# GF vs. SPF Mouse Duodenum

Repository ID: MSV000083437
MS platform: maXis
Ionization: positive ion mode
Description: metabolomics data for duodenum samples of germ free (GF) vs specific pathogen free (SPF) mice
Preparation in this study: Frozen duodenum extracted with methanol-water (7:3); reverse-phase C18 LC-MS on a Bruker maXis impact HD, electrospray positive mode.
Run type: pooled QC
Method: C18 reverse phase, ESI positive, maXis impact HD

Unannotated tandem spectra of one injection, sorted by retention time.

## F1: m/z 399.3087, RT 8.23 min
m/z 399.307 height 100 / m/z 315.203 height 15 / m/z 311.189 height 16 / m/z 296.296 height 30 / m/z 165.080 height 15 / m/z 164.932 height 16 / m/z 129.064 height 21 / m/z 127.044 height 14 / m/z 86.100 height 17 / m/z 79.060 height 17

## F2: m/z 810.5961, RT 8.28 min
m/z 810.605 height 14 / m/z 808.573 height 34 / m/z 751.527 height 14 / m/z 750.499 height 26 / m/z 665.597 height 13 / m/z 625.513 height 15 / m/z 357.232 height 18 / m/z 185.081 height 21 / m/z 184.075 height 100 / m/z 125.010 height 13

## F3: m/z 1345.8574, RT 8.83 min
m/z 1043.479 height 5 / m/z 966.838 height 5 / m/z 657.626 height 7 / m/z 586.912 height 5 / m/z 547.199 height 5 / m/z 367.142 height 15 / m/z 366.139 height 100 / m/z 364.133 height 7 / m/z 186.079 height 11 / m/z 157.041 height 5

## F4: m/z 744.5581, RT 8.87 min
m/z 744.563 height 17 / m/z 742.566 height 19 / m/z 685.499 height 20 / m/z 606.549 height 22 / m/z 605.543 height 41 / m/z 604.542 height 32 / m/z 603.529 height 77 / m/z 560.495 height 18 / m/z 342.300 height 15 / m/z 184.075 height 100

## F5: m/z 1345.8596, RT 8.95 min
m/z 809.573 height 8 / m/z 743.573 height 11 / m/z 509.854 height 8 / m/z 451.288 height 8 / m/z 368.150 height 11 / m/z 367.142 height 20 / m/z 366.138 height 100 / m/z 305.210 height 8 / m/z 204.087 height 32 / m/z 186.091 height 13

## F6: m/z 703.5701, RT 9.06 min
m/z 531.131 height 8 / m/z 434.298 height 8 / m/z 372.165 height 7 / m/z 339.288 height 6 / m/z 286.143 height 7 / m/z 279.188 height 9 / m/z 197.099 height 6 / m/z 185.079 height 11 / m/z 184.075 height 100 / m/z 146.029 height 7

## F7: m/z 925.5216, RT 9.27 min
m/z 923.034 height 7 / m/z 922.013 height 19 / m/z 826.568 height 7 / m/z 588.885 height 7 / m/z 339.290 height 12 / m/z 338.280 height 35 / m/z 337.274 height 100 / m/z 229.053 height 12 / m/z 161.082 height 7 / m/z 81.077 height 8

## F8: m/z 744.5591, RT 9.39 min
m/z 606.560 height 43 / m/z 605.547 height 97 / m/z 604.532 height 34 / m/z 603.532 height 100 / m/z 337.280 height 17 / m/z 306.280 height 23 / m/z 304.267 height 17 / m/z 300.062 height 17 / m/z 184.076 height 95 / m/z 183.938 height 18

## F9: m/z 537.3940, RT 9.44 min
m/z 537.393 height 100 / m/z 507.102 height 11 / m/z 421.155 height 12 / m/z 415.273 height 11 / m/z 353.272 height 12 / m/z 305.245 height 11 / m/z 247.243 height 11 / m/z 217.116 height 13 / m/z 140.076 height 13 / m/z 139.104 height 11

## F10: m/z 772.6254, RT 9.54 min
m/z 593.571 height 12 / m/z 592.563 height 19 / m/z 575.547 height 19 / m/z 574.562 height 18 / m/z 435.216 height 14 / m/z 264.273 height 30 / m/z 185.079 height 18 / m/z 184.076 height 100 / m/z 121.917 height 12 / m/z 102.080 height 13

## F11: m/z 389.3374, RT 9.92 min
m/z 255.126 height 12 / m/z 150.030 height 12 / m/z 149.027 height 100 / m/z 135.087 height 11 / m/z 122.068 height 12 / m/z 122.035 height 10 / m/z 121.030 height 11 / m/z 97.074 height 12 / m/z 93.038 height 10 / m/z 72.085 height 13

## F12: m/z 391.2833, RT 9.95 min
m/z 389.369 height 15 / m/z 389.213 height 14 / m/z 361.151 height 16 / m/z 299.084 height 14 / m/z 196.074 height 15 / m/z 173.069 height 16 / m/z 150.030 height 16 / m/z 149.025 height 100 / m/z 123.087 height 14 / m/z 54.988 height 16

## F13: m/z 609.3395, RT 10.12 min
m/z 609.336 height 100 / m/z 607.407 height 19 / m/z 399.291 height 17 / m/z 385.170 height 15 / m/z 367.753 height 18 / m/z 329.155 height 15 / m/z 297.083 height 15 / m/z 282.315 height 20 / m/z 254.307 height 15 / m/z 243.122 height 18

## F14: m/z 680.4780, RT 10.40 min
m/z 665.458 height 19 / m/z 664.459 height 20 / m/z 663.457 height 53 / m/z 608.391 height 42 / m/z 607.392 height 100 / m/z 552.334 height 39 / m/z 551.325 height 77 / m/z 496.265 height 25 / m/z 495.266 height 99 / m/z 439.193 height 29

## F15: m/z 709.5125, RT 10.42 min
m/z 707.476 height 17 / m/z 664.451 height 42 / m/z 663.451 height 99 / m/z 607.390 height 100 / m/z 552.328 height 27 / m/z 551.325 height 71 / m/z 496.259 height 31 / m/z 495.266 height 32 / m/z 439.207 height 17 / m/z 184.077 height 31

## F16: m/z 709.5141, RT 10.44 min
m/z 664.453 height 85 / m/z 663.453 height 100 / m/z 608.397 height 32 / m/z 607.392 height 96 / m/z 553.330 height 24 / m/z 552.334 height 28 / m/z 551.325 height 95 / m/z 496.272 height 23 / m/z 495.265 height 33 / m/z 184.073 height 22

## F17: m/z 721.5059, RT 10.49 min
m/z 685.433 height 100 / m/z 666.480 height 16 / m/z 664.460 height 25 / m/z 663.453 height 58 / m/z 608.392 height 24 / m/z 607.389 height 43 / m/z 552.332 height 18 / m/z 551.328 height 33 / m/z 542.504 height 13 / m/z 495.270 height 39

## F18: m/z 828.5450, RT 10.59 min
m/z 686.441 height 7 / m/z 435.339 height 7 / m/z 252.262 height 7 / m/z 184.075 height 8 / m/z 167.100 height 17 / m/z 166.101 height 100 / m/z 165.117 height 19 / m/z 163.103 height 7 / m/z 162.104 height 7 / m/z 124.089 height 21

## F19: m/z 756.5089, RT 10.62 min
m/z 686.429 height 9 / m/z 664.453 height 22 / m/z 663.451 height 33 / m/z 609.383 height 9 / m/z 608.387 height 15 / m/z 607.392 height 23 / m/z 551.329 height 10 / m/z 337.273 height 9 / m/z 184.075 height 100 / m/z 97.080 height 16

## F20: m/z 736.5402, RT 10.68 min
m/z 683.499 height 13 / m/z 551.274 height 15 / m/z 475.384 height 13 / m/z 300.240 height 16 / m/z 216.925 height 18 / m/z 185.079 height 13 / m/z 184.098 height 26 / m/z 184.076 height 100 / m/z 184.005 height 13 / m/z 171.993 height 12

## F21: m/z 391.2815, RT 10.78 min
m/z 389.291 height 7 / m/z 335.158 height 8 / m/z 323.318 height 9 / m/z 323.259 height 15 / m/z 322.253 height 28 / m/z 303.230 height 7 / m/z 184.070 height 8 / m/z 170.106 height 7 / m/z 134.099 height 100 / m/z 124.092 height 7

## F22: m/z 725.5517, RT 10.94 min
m/z 725.562 height 18 / m/z 723.617 height 14 / m/z 687.442 height 31 / m/z 686.504 height 15 / m/z 686.435 height 74 / m/z 685.435 height 100 / m/z 666.487 height 42 / m/z 543.489 height 15 / m/z 542.484 height 36 / m/z 146.984 height 13

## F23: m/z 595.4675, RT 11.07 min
m/z 538.585 height 26 / m/z 533.530 height 17 / m/z 456.199 height 16 / m/z 401.156 height 16 / m/z 316.784 height 16 / m/z 316.231 height 16 / m/z 315.231 height 100 / m/z 226.955 height 16 / m/z 191.068 height 19 / m/z 177.122 height 22

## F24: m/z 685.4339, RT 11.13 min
m/z 685.429 height 100 / m/z 683.624 height 10 / m/z 683.434 height 9 / m/z 403.165 height 9 / m/z 338.174 height 10 / m/z 297.066 height 9 / m/z 287.857 height 9 / m/z 265.066 height 9 / m/z 191.030 height 10 / m/z 132.102 height 9

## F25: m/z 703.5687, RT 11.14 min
m/z 701.430 height 61 / m/z 347.345 height 8 / m/z 315.180 height 8 / m/z 236.012 height 7 / m/z 230.976 height 7 / m/z 184.075 height 100 / m/z 175.132 height 12 / m/z 166.072 height 8 / m/z 137.058 height 10 / m/z 114.881 height 11

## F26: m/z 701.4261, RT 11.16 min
m/z 701.429 height 96 / m/z 675.545 height 10 / m/z 653.572 height 10 / m/z 404.203 height 11 / m/z 373.274 height 10 / m/z 292.227 height 11 / m/z 249.138 height 10 / m/z 184.075 height 100 / m/z 132.993 height 11 / m/z 107.985 height 14

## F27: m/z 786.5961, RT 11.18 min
m/z 786.600 height 18 / m/z 725.548 height 5 / m/z 725.497 height 7 / m/z 603.546 height 5 / m/z 245.066 height 5 / m/z 213.120 height 5 / m/z 186.079 height 5 / m/z 184.075 height 100 / m/z 125.094 height 5 / m/z 124.090 height 16

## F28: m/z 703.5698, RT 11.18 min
m/z 701.434 height 70 / m/z 361.263 height 11 / m/z 321.910 height 11 / m/z 276.019 height 11 / m/z 249.047 height 11 / m/z 243.153 height 12 / m/z 189.118 height 11 / m/z 185.078 height 12 / m/z 184.075 height 100 / m/z 125.005 height 11

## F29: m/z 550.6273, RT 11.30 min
m/z 550.622 height 100 / m/z 548.391 height 17 / m/z 496.340 height 18 / m/z 464.519 height 36 / m/z 341.215 height 16 / m/z 283.272 height 16 / m/z 268.295 height 24 / m/z 265.102 height 16 / m/z 213.246 height 16 / m/z 125.095 height 20

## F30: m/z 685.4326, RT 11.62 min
m/z 685.434 height 100 / m/z 683.524 height 16 / m/z 635.475 height 13 / m/z 497.004 height 16 / m/z 469.145 height 13 / m/z 434.889 height 13 / m/z 433.324 height 12 / m/z 274.139 height 13 / m/z 184.979 height 15 / m/z 124.090 height 13
